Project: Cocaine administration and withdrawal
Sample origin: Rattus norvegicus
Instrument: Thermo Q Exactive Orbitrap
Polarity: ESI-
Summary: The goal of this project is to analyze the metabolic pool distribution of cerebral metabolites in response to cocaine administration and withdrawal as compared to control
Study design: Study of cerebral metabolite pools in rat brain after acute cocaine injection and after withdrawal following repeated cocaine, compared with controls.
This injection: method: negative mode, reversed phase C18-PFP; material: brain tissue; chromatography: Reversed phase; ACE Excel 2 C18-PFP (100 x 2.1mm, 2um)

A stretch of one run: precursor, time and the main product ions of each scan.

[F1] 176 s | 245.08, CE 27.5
200.98=100

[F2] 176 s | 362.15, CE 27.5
161.07=1
198.00=6
198.97=8
199.96=24
241.10=1
242.01=2
269.98=13
271.15=58
271.98=100
283.06=1
284.07=2
300.98=3
302.05=6
312.11=3
313.06=26
314.12=58
325.27=1
326.16=2
343.10=3
344.09=6

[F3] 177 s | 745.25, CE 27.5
270.11=4
272.00=4
292.13=4
293.97=4
312.05=2
360.05=5
362.16=4
384.04=9
421.24=3
456.23=4
486.11=5
493.07=6
546.15=5
564.13=6
565.09=13
581.11=7
582.33=37
583.12=41
625.20=3
653.48=14
654.31=55
655.08=100

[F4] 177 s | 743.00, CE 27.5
270.04=7
291.95=6
312.14=3
360.04=6
379.52=1
380.16=6
381.20=3
382.12=1
419.04=4
491.14=10
563.16=16
580.42=2
581.05=53
582.08=1
623.17=3
635.00=1
653.00=100
654.07=3
683.05=1

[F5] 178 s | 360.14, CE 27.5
198.01=20
240.14=1
269.98=100
281.96=2
299.95=5
312.14=38
324.12=5
342.00=8

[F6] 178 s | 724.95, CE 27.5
269.99=28
271.05=13
271.99=27
272.94=10
294.15=2
296.06=2
301.15=2
312.04=10
313.38=4
314.11=13
315.04=3
326.08=2
341.98=2
359.99=97
361.02=50
361.99=100
363.01=46
533.30=2
665.81=2
677.02=2
679.39=2
706.09=2

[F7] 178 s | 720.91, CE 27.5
240.05=1
270.14=26
281.95=1
294.09=3
300.07=1
312.12=8
324.12=1
342.00=1
360.10=100
709.88=2

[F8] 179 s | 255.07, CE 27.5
210.99=3
212.02=29
213.13=3
240.05=100
241.12=12
255.08=8

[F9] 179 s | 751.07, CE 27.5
212.05=1
255.14=38
375.25=100
631.06=2

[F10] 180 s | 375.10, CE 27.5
241.07=2
255.07=100

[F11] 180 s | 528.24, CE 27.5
275.18=1
302.19=1
334.14=33
335.10=6
346.24=1
348.11=4
366.14=100
367.10=15
390.17=6
391.07=1
408.12=2
438.32=1
496.29=2
510.23=1

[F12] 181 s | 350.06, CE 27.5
306.28=100
332.18=2

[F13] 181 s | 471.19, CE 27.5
233.04=7
265.12=2
277.00=4
309.04=100
333.09=3
351.08=1
372.04=2

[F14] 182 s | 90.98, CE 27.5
59.01=4
61.00=1
71.02=7
88.90=3
91.03=100

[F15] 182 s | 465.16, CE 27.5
190.04=11
190.91=6
192.03=8
264.99=3
266.07=2
270.20=2
271.06=14
272.01=100
273.10=20
303.63=3
335.59=3
366.22=3
383.90=4
402.41=1
407.22=4
420.33=4
421.35=2
444.11=1
446.27=3
447.28=8
454.81=2
465.14=2

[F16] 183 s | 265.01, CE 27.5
151.97=3
194.02=100
195.08=11
205.94=12
207.04=1
223.06=4
231.10=1
237.07=2
265.01=1

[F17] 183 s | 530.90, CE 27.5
265.20=100

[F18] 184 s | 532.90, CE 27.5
265.07=100
266.06=19

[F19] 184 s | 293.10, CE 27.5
248.97=100
250.12=9

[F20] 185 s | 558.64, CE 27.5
248.93=4
265.04=5
291.09=1
293.14=100
399.29=1
428.15=4
429.07=3
498.29=1
501.15=1
503.34=1
511.41=1
513.14=3
514.06=4
515.09=2
521.57=1
526.15=3
539.40=2
540.17=6
540.99=5
548.39=3
549.72=4
557.06=1

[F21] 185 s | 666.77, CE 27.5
293.12=6
468.08=6
472.11=5
478.27=8
483.57=8
505.34=10
553.98=6
576.07=24
577.10=10
598.53=5
635.82=5
640.15=8
642.43=4
646.78=46
647.71=17
649.69=11
650.99=100
651.65=28
653.06=13
653.97=7
655.65=40
656.51=9

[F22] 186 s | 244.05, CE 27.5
226.01=6
227.06=100
227.96=3

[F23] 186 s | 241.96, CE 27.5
225.06=100

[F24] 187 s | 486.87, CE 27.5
225.03=4
226.91=3
242.05=100
243.15=8
243.96=51

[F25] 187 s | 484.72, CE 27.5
224.93=4
242.09=100

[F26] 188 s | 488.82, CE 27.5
225.03=1
225.93=1
226.90=6
241.95=28
243.02=32
243.98=100
244.97=28
265.12=3

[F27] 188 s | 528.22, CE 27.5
275.16=1
300.28=3
301.19=1
302.11=1
316.18=1
334.14=28
335.26=5
346.19=1
348.23=1
366.09=100
367.11=15
390.17=3
408.18=1
453.21=1
496.23=1
508.99=2
510.11=2

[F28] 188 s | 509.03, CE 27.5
224.88=16
226.01=3
226.96=11
227.99=1
241.95=100
243.01=15
243.92=81
244.99=5
263.16=4
265.11=19
266.06=4
344.19=1
417.09=2
418.05=1
464.06=2
466.25=1
490.07=2
491.44=2
492.37=2

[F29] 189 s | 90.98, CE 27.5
58.91=5
70.90=6
88.87=3
90.91=100

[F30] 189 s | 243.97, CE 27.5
74.09=1
198.96=2
200.14=1
225.83=11
226.91=100
227.99=8

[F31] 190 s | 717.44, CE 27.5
477.96=5
483.60=16
561.51=6
604.82=5
619.41=7
620.25=4
656.34=3
664.73=4
672.23=5
685.41=4
688.50=11
693.32=7
697.66=40
698.46=7
699.11=13
699.98=16
701.91=100
702.89=15
703.92=11
704.58=15
706.51=91
707.37=6

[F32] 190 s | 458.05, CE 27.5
148.07=1
189.96=18
219.06=6
223.02=3
225.23=2
234.14=2
238.15=4
320.07=5
348.08=4
360.30=1
371.19=3
373.05=2
381.13=3
395.07=1
399.03=100
413.14=5
414.10=5
415.10=4
416.39=1
439.09=5
440.09=16
441.25=1

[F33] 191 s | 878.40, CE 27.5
493.11=24
544.21=20
559.24=17
644.35=20
756.84=32
764.39=17
819.29=16
829.28=42
829.92=54
833.09=21
834.23=24
845.56=23
847.76=51
854.18=19
855.22=46
855.84=33
857.20=16
859.26=75
860.17=100
861.19=22
862.26=49
865.83=23

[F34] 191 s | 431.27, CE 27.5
241.11=2
243.11=3
273.17=8
274.03=2
275.15=11
276.19=3
287.13=3
305.28=13
306.23=2
317.18=3
319.12=68
320.25=12
336.58=2
349.14=50
350.27=9
351.19=100
352.28=22
371.13=2
385.97=2
387.27=2
388.27=2
412.84=2

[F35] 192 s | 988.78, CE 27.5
665.37=3
766.13=6
766.90=4
767.77=3
828.74=3
877.07=21
896.44=4
912.94=4
915.87=4
948.76=12
949.65=8
956.66=5
957.67=100
958.57=57
966.44=60
967.06=73
967.72=25
969.49=20
970.80=46
971.61=18
973.83=5
978.55=11

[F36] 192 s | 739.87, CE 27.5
629.09=100
722.09=3
729.71=1

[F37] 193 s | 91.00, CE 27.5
59.02=6
71.00=6
88.92=2
91.02=100

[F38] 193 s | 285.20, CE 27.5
113.10=5
130.89=100
173.14=4
194.09=7
197.20=27
210.16=54
211.06=23
212.00=6
220.05=5
221.97=13
223.21=11
224.06=11
225.45=6
239.25=5
240.12=12
241.11=76
242.03=8
252.88=4
257.11=5
266.04=22
267.01=25
268.22=13

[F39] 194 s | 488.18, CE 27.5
265.10=6
326.12=2
376.25=7
377.40=2
406.22=11
408.14=100
409.20=22
469.37=2
470.22=2
471.27=2

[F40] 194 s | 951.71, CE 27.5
788.22=8
835.18=10
840.68=11
841.40=6
847.79=8
856.61=61
857.57=22
865.50=11
878.21=47
887.56=14
897.13=9
905.33=6
906.05=19
920.28=14
920.93=20
921.56=8
928.20=9
932.66=6
933.69=100
934.46=25
935.15=9
942.49=13

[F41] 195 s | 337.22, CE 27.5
293.07=100
294.14=16

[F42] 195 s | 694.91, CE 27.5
337.13=3
338.75=3
360.59=3
467.75=2
473.51=2
478.36=2
483.62=3
610.73=3
632.59=12
654.35=3
664.67=3
668.40=10
669.12=2
670.90=2
675.01=18
676.04=7
678.21=2
678.87=6
679.54=100
681.87=5
683.82=14
684.78=2

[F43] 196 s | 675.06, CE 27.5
277.06=8
278.06=3
293.09=31
337.08=100
338.13=2

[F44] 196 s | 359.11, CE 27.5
313.13=7
315.02=100
316.13=19
341.10=1

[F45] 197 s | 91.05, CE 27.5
58.98=6
61.09=1
70.94=6
88.88=3
90.84=100

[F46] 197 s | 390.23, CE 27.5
243.24=6
249.08=10
250.24=1
276.91=2
285.30=1
301.16=2
303.21=18
304.29=3
309.18=1
329.87=5
331.29=3
346.03=16
347.23=6
372.14=100
373.09=18

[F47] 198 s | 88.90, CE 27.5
88.89=100

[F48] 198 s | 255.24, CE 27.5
74.06=9
87.00=3
120.94=4
130.82=11
139.98=4
180.02=14
191.18=2
192.13=2
193.27=2
197.18=2
209.22=3
211.11=100
212.14=11
227.22=6
228.16=2
234.20=2
235.34=8
236.27=5
237.02=24
238.31=5
242.78=3
255.49=21

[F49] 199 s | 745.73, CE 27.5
473.76=4
477.70=2
483.70=3
674.08=4
685.62=7
686.63=5
688.91=3
694.28=2
701.15=3
702.68=2
712.55=3
716.86=5
718.19=4
721.92=4
725.72=33
726.35=18
727.10=8
730.32=100
731.10=10
732.64=24
733.99=7
734.79=25

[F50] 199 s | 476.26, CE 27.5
136.98=1
194.12=4
281.02=100
282.16=11
432.23=1

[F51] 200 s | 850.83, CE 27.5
628.66=2
668.45=6
669.34=2
688.75=1
704.47=1
714.77=2
739.53=5
743.26=2
789.58=1
801.85=1
804.63=1
805.28=1
807.34=1
814.72=1
827.22=4
829.86=5
830.71=5
832.21=1
835.61=6
836.23=100
837.24=2
838.80=3

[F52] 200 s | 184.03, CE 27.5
68.85=10
89.00=45
97.16=2
101.12=17
108.94=3
113.09=4
116.24=6
123.00=4
123.82=7
125.89=2
136.25=2
137.02=4
138.93=100
140.13=12
141.04=18
142.02=2
152.96=3
154.91=15
161.66=2
165.05=55
166.03=9
167.54=10

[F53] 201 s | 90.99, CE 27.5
58.94=4
70.95=4
88.91=4
90.85=100

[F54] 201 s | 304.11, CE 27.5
99.05=2
126.09=1
173.14=3
184.10=2
226.19=3
260.10=100

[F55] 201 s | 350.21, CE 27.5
211.02=12
245.19=23
263.11=100
264.04=1
307.19=1
332.24=3

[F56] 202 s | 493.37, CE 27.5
261.20=2
279.18=3
330.16=6
339.37=5
343.21=3
361.37=9
362.33=2
392.38=2
393.14=3
401.02=2
411.17=9
412.30=4
429.22=36
430.16=14
447.25=52
448.30=24
450.25=2
474.05=6
475.29=100
476.32=35
477.04=4
483.07=7

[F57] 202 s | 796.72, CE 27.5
674.77=4
698.98=4
699.93=3
700.56=1
703.76=2
704.56=2
709.80=3
746.46=3
752.36=48
753.07=12
754.94=4
772.43=1
779.08=24
779.79=3
784.89=100
786.44=1

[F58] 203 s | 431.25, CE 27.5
241.21=11
243.12=6
273.20=24
274.42=5
275.16=17
276.25=4
286.89=5
290.19=7
305.11=41
306.14=11
317.09=5
319.13=76
320.22=13
334.07=3
349.11=100
350.18=20
351.11=71
352.10=14
355.36=4
386.34=4
412.21=6
413.23=3

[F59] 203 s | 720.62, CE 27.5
653.84=13
670.25=5
673.97=5
676.10=12
676.79=5
680.12=9
684.01=11
684.69=5
689.87=10
690.52=12
693.92=7
694.76=7
698.53=23
699.98=34
701.06=5
702.50=8
703.67=5
704.71=100
705.84=16
708.67=46
710.19=14
710.80=17

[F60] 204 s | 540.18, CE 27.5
310.17=2
529.26=100
530.02=3

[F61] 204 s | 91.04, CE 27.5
59.05=4
71.00=9
88.94=5
90.97=100

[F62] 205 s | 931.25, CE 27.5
647.14=3
819.49=4
820.33=10
842.31=3
850.56=4
860.82=3
869.77=41
870.69=9
884.90=2
886.41=6
899.95=10
900.75=7
907.77=4
908.95=75
909.77=100
910.55=14
912.11=6
913.17=4
913.89=8
914.66=5
920.62=4
921.97=3

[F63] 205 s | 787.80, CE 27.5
710.04=2
728.31=4
729.35=4
730.39=1
750.26=1
762.58=2
769.64=10
770.53=5
771.16=2
772.26=6
775.81=1
778.60=100
779.47=11
780.09=4
